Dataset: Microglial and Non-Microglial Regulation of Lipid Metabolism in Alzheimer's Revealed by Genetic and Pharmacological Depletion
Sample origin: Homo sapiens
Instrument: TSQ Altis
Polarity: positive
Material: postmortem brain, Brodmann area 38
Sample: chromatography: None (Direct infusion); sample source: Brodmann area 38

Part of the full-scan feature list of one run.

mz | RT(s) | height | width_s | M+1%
325.2 | 44 | 9.8e5 | 3 | -
322.2 | 44 | 9.3e5 | 3 | -
546.3 | 44 | 8.4e5 | 4 | -
452.2 | 44 | 7.3e5 | 3 | 41
506.3 | 44 | 7.2e5 | 3 | 43
512.2 | 44 | 6.7e5 | 3 | -
580.3 | 44 | 6.4e5 | 7 | -
578.3 | 44 | 5.3e5 | 3 | -
545.2 | 44 | 4.2e5 | 24 | -
545.4 | 44 | 4.0e5 | 10 | -
328.2 | 44 | 3.6e5 | 6 | -
590.0 | 44 | 3.5e5 | 3 | -
384.2 | 44 | 3.3e5 | 5 | -
584.5 | 44 | 3.1e5 | 14 | -
583.8 | 44 | 2.6e5 | 18 | -
499.3 | 44 | 2.2e5 | 7 | -
277.1 | 45 | 1.8e6 | 3 | 9
470.3 | 45 | 1.0e6 | 4 | -
531.3 | 45 | 8.4e5 | 3 | -
469.3 | 45 | 7.1e5 | 3 | -
240.1 | 45 | 5.7e5 | 3 | -
377.3 | 45 | 5.5e5 | 4 | -
426.2 | 45 | 5.5e5 | 3 | -
570.4 | 45 | 4.7e5 | 5 | -
368.2 | 45 | 4.2e5 | 3 | -
425.3 | 45 | 3.4e5 | 3 | -
276.2 | 45 | 2.7e5 | 3 | -
562.7 | 45 | 2.4e5 | 5 | -
551.7 | 45 | 2.3e5 | 10 | -
477.3 | 45 | 1.5e5 | 4 | -
353.2 | 46 | 1.1e6 | 3 | 13
554.3 | 46 | 6.1e5 | 6 | -
399.3 | 46 | 5.8e5 | 5 | -
319.1 | 46 | 5.6e5 | 3 | -
400.2 | 46 | 4.9e5 | 9 | -
517.3 | 46 | 4.8e5 | 8 | -
315.1 | 46 | 4.6e5 | 3 | -
286.1 | 46 | 4.5e5 | 6 | -
387.2 | 46 | 3.9e5 | 4 | -
432.4 | 46 | 3.6e5 | 6 | -
416.2 | 46 | 3.5e5 | 4 | -
521.2 | 46 | 3.4e5 | 6 | -
539.8 | 46 | 3.0e5 | 5 | -
476.2 | 46 | 2.7e5 | 8 | -
554.9 | 46 | 2.4e5 | 6 | -
334.2 | 46 | 1.2e5 | 3 | -
455.9 | 46 | 6.4e4 | 6 | -
450.8 | 46 | 6.3e4 | 6 | -
211.0 | 47 | 1.8e6 | 3 | -
439.3 | 47 | 1.1e6 | 3 | 40
331.2 | 47 | 1.1e6 | 3 | -
581.4 | 47 | 1.0e6 | 6 | -
270.1 | 47 | 1.0e6 | 3 | -
212.1 | 47 | 7.9e5 | 3 | -
484.3 | 47 | 6.0e5 | 3 | -
275.1 | 47 | 5.4e5 | 3 | -
332.2 | 47 | 4.8e5 | 3 | -
291.1 | 47 | 4.4e5 | 5 | -
330.2 | 47 | 4.3e5 | 3 | -
361.2 | 47 | 3.9e5 | 6 | -
388.1 | 47 | 3.7e5 | 3 | -
444.2 | 47 | 3.2e5 | 3 | -
485.3 | 47 | 3.2e5 | 3 | -
556.3 | 47 | 2.3e5 | 8 | -
460.2 | 47 | 2.1e5 | 3 | -
446.1 | 47 | 1.8e5 | 3 | -
290.2 | 47 | 1.4e5 | 6 | -
390.2 | 47 | 1.4e5 | 4 | -
307.1 | 47 | 2.0e6 | 3 | 17
309.2 | 47 | 1.0e6 | 3 | 34
512.2 | 47 | 8.1e5 | 3 | -
231.0 | 47 | 7.9e5 | 3 | -
428.3 | 47 | 7.3e5 | 3 | -
471.2 | 47 | 6.7e5 | 3 | -
594.2 | 47 | 6.0e5 | 3 | -
306.2 | 47 | 5.9e5 | 3 | -
214.1 | 47 | 4.9e5 | 8 | -
360.1 | 47 | 4.7e5 | 3 | -
472.3 | 47 | 4.5e5 | 3 | -
266.1 | 47 | 4.5e5 | 3 | -
540.7 | 47 | 2.1e5 | 9 | -
468.2 | 47 | 1.9e5 | 4 | -
234.0 | 48 | 1.1e6 | 3 | -
339.2 | 48 | 9.6e5 | 4 | -
405.3 | 48 | 8.9e5 | 3 | -
403.2 | 48 | 8.3e5 | 3 | -
282.1 | 48 | 8.0e5 | 3 | -
550.1 | 48 | 6.7e5 | 5 | -
441.2 | 48 | 6.1e5 | 3 | 37
596.3 | 48 | 6.0e5 | 6 | -
463.3 | 48 | 5.5e5 | 3 | -
344.1 | 48 | 5.1e5 | 3 | -
462.4 | 48 | 3.8e5 | 3 | -
505.2 | 48 | 3.2e5 | 7 | -
504.3 | 48 | 3.0e5 | 10 | -
555.3 | 48 | 3.0e5 | 6 | -
575.6 | 48 | 2.9e5 | 10 | -
561.9 | 48 | 1.7e5 | 6 | -
391.2 | 49 | 1.3e6 | 3 | 28
293.1 | 49 | 1.1e6 | 4 | -
434.3 | 49 | 9.6e5 | 3 | -
292.1 | 49 | 6.7e5 | 3 | -
323.2 | 49 | 5.5e5 | 3 | -
236.1 | 49 | 4.5e5 | 3 | -
474.3 | 49 | 3.6e5 | 6 | -
518.5 | 49 | 3.5e5 | 4 | -
519.3 | 49 | 3.2e5 | 6 | -
479.2 | 49 | 2.8e5 | 5 | -
324.1 | 49 | 2.7e5 | 3 | -
517.8 | 49 | 2.3e5 | 10 | -
219.1 | 50 | 2.2e6 | 7 | -
253.1 | 50 | 1.8e6 | 4 | 13
381.2 | 50 | 1.3e6 | 3 | -
425.2 | 50 | 9.6e5 | 3 | -
212.1 | 50 | 6.3e5 | 3 | -
330.2 | 50 | 6.2e5 | 3 | -
563.3 | 50 | 6.1e5 | 6 | -
529.3 | 50 | 6.0e5 | 5 | -
314.1 | 50 | 5.4e5 | 3 | -
475.2 | 50 | 5.0e5 | 4 | -
564.0 | 50 | 4.4e5 | 6 | -
380.2 | 50 | 4.0e5 | 5 | -
534.0 | 50 | 3.0e5 | 6 | -
378.2 | 50 | 2.4e5 | 6 | -
480.3 | 50 | 1.7e5 | 4 | -
378.6 | 50 | 5.2e4 | 5 | -
305.2 | 51 | 2.0e6 | 3 | -
265.1 | 51 | 1.5e6 | 4 | -
516.3 | 51 | 8.9e5 | 5 | -
569.4 | 51 | 8.2e5 | 6 | -
570.3 | 51 | 6.7e5 | 5 | -
414.2 | 51 | 4.9e5 | 3 | -
470.2 | 51 | 4.7e5 | 3 | -
515.3 | 51 | 4.3e5 | 5 | -
353.2 | 51 | 4.3e5 | 3 | -
402.5 | 51 | 2.4e5 | 6 | -
450.3 | 51 | 1.9e5 | 4 | -
484.2 | 51 | 1.9e5 | 4 | -
473.2 | 51 | 1.2e5 | 6 | -
279.1 | 51 | 1.4e6 | 3 | -
313.1 | 51 | 9.3e5 | 3 | -
371.2 | 51 | 7.8e5 | 4 | 33
576.0 | 51 | 4.5e5 | 4 | -
413.3 | 51 | 4.1e5 | 4 | -
464.2 | 51 | 3.7e5 | 3 | -
463.3 | 51 | 3.5e5 | 3 | -
346.1 | 51 | 2.4e5 | 3 | -
458.2 | 51 | 2.4e5 | 3 | -
509.2 | 51 | 2.3e5 | 3 | -
596.8 | 51 | 2.2e5 | 5 | -
569.9 | 51 | 1.6e5 | 9 | -
501.0 | 51 | 1.1e5 | 8 | -
524.3 | 52 | 1.5e6 | 3 | 43
228.1 | 52 | 1.1e6 | 3 | -
270.1 | 52 | 8.3e5 | 3 | -
428.2 | 52 | 6.2e5 | 3 | -
395.2 | 52 | 5.2e5 | 3 | -
560.1 | 52 | 5.0e5 | 4 | -
341.1 | 52 | 5.0e5 | 3 | 37
388.3 | 52 | 4.3e5 | 3 | -
427.2 | 52 | 3.6e5 | 3 | -
310.1 | 52 | 3.2e5 | 4 | -
248.0 | 52 | 2.5e5 | 5 | -
222.1 | 52 | 1.8e5 | 6 | -
316.1 | 52 | 1.3e5 | 11 | -
307.1 | 53 | 1.1e6 | 6 | 33
526.3 | 53 | 9.6e5 | 3 | -
429.2 | 53 | 8.0e5 | 4 | -
306.1 | 53 | 7.4e5 | 3 | -
582.3 | 53 | 7.2e5 | 5 | 44
423.3 | 53 | 7.1e5 | 3 | -
486.3 | 53 | 6.9e5 | 3 | 44
368.2 | 53 | 6.7e5 | 3 | -
528.2 | 53 | 4.9e5 | 5 | -
422.3 | 53 | 4.4e5 | 3 | -
421.2 | 53 | 4.3e5 | 4 | -
592.0 | 53 | 2.0e5 | 6 | -
420.5 | 53 | 1.7e5 | 4 | -
475.6 | 53 | 4.2e4 | 6 | -
283.1 | 54 | 2.5e6 | 3 | -
511.3 | 54 | 1.1e6 | 3 | 54
309.1 | 54 | 8.2e5 | 6 | -
347.2 | 54 | 6.6e5 | 3 | -
571.4 | 54 | 6.2e5 | 6 | -
405.3 | 54 | 5.7e5 | 3 | -
385.2 | 54 | 5.7e5 | 3 | -
454.3 | 54 | 5.4e5 | 2 | -
406.2 | 54 | 4.6e5 | 3 | -
534.2 | 54 | 4.0e5 | 4 | -
345.2 | 54 | 3.3e5 | 3 | -
455.1 | 54 | 3.1e5 | 4 | 43
469.3 | 54 | 3.1e5 | 6 | -
581.7 | 54 | 2.9e5 | 6 | -
459.2 | 54 | 2.8e5 | 5 | -
351.2 | 55 | 1.2e6 | 3 | 37
434.2 | 55 | 7.3e5 | 3 | -
407.2 | 55 | 6.3e5 | 3 | 40
318.1 | 55 | 3.9e5 | 3 | -
536.3 | 55 | 3.9e5 | 6 | -
413.4 | 55 | 1.4e5 | 5 | -
225.0 | 55 | 2.8e6 | 3 | -
416.2 | 55 | 1.4e6 | 3 | 19
415.2 | 55 | 1.0e6 | 3 | -
552.3 | 55 | 9.7e5 | 3 | -
333.1 | 55 | 8.7e5 | 3 | -
596.4 | 55 | 6.6e5 | 3 | -
497.3 | 55 | 5.6e5 | 4 | -
460.2 | 55 | 4.8e5 | 3 | -
500.3 | 55 | 4.0e5 | 4 | -
402.3 | 55 | 3.4e5 | 2 | -
499.4 | 55 | 2.6e5 | 3 | -
462.2 | 55 | 2.0e5 | 4 | -
534.9 | 55 | 9.8e4 | 6 | -
597.3 | 56 | 9.8e5 | 6 | -
330.1 | 56 | 9.0e5 | 3 | -
449.2 | 56 | 7.1e5 | 3 | -
598.3 | 56 | 6.8e5 | 3 | -
495.3 | 56 | 4.7e5 | 4 | -
527.2 | 56 | 4.5e5 | 6 | -
444.3 | 56 | 4.5e5 | 3 | -
564.4 | 56 | 4.0e5 | 9 | -
374.2 | 56 | 1.9e5 | 3 | -
446.2 | 56 | 1.6e5 | 6 | -
325.1 | 57 | 1.5e6 | 3 | -
432.3 | 57 | 1.0e6 | 2 | -
388.2 | 57 | 8.6e5 | 3 | -
525.4 | 57 | 6.0e5 | 3 | -
389.1 | 57 | 4.5e5 | 3 | 42
587.9 | 57 | 3.0e5 | 7 | -
471.2 | 57 | 2.5e5 | 3 | -
322.1 | 58 | 1.2e6 | 3 | -
433.2 | 58 | 5.5e5 | 3 | -
512.3 | 58 | 4.1e5 | 3 | -
473.2 | 58 | 3.0e5 | 3 | -
434.1 | 58 | 2.8e5 | 3 | -
436.3 | 58 | 1.9e5 | 3 | -
383.2 | 59 | 1.7e6 | 3 | -
566.3 | 59 | 1.0e6 | 3 | -
439.3 | 59 | 7.2e5 | 3 | -
385.2 | 59 | 5.3e5 | 5 | -
478.2 | 59 | 3.7e5 | 3 | -
314.1 | 59 | 3.3e5 | 3 | -
